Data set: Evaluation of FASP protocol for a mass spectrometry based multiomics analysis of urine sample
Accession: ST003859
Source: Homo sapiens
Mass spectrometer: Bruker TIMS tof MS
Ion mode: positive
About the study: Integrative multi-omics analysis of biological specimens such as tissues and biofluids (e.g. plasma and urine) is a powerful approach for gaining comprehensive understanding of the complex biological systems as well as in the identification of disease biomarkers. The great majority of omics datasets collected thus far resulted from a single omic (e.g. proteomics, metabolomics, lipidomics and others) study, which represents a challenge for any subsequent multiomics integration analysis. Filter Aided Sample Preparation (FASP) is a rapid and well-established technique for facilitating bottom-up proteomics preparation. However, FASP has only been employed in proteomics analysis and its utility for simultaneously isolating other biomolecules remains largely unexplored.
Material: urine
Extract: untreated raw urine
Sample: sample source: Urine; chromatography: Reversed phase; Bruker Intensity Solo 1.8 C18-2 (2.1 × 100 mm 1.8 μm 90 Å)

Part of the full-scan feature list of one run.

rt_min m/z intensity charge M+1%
2.21 141.038 4.1e3 - -
2.21 152.007 3.6e3 - -
2.21 364.112 3.5e3 - -
2.21 961.147 2.9e3 2 65
2.21 156.074 2.2e3 - -
2.21 160.059 1.8e3 - -
2.22 889.132 7.6e3 1 38
2.22 175.021 6.6e3 1 12
2.22 228.095 6.1e3 1 11
2.22 673.111 5.5e3 1 30
2.22 204.084 3.5e3 - -
2.22 147.026 2.1e3 - -
2.23 69.007 5.8e3 - -
2.23 865.135 5.3e3 - -
2.23 877.134 3.5e3 2 65
2.23 1149.685 1.7e3 2 97
2.24 1057.160 7.0e3 1 45
2.24 193.031 5.9e3 - -
2.24 186.073 4.6e3 - -
2.24 230.110 3.0e3 - -
2.24 139.000 2.4e3 - -
2.24 1074.186 2.3e3 - -
2.24 1045.160 2.3e3 2 79
2.24 906.160 1.8e3 1 27
2.25 697.109 3.4e3 - -
2.25 721.107 3.3e3 1 32
2.25 1225.185 2.7e3 1 64
2.25 1242.210 1.9e3 - -
2.26 402.082 3.9e3 1 17
2.27 53.013 5.1e3 - -
2.27 322.072 3.2e3 1 21
2.27 362.060 3.2e3 - -
2.27 216.016 2.8e3 - -
2.27 169.049 2.2e3 - -
2.28 259.161 2.9e3 - -
2.28 246.130 1.8e3 - -
2.29 149.043 3.9e3 - -
2.29 175.068 2.1e3 - -
2.30 407.036 4.7e3 - -
2.30 426.057 3.9e3 1 23
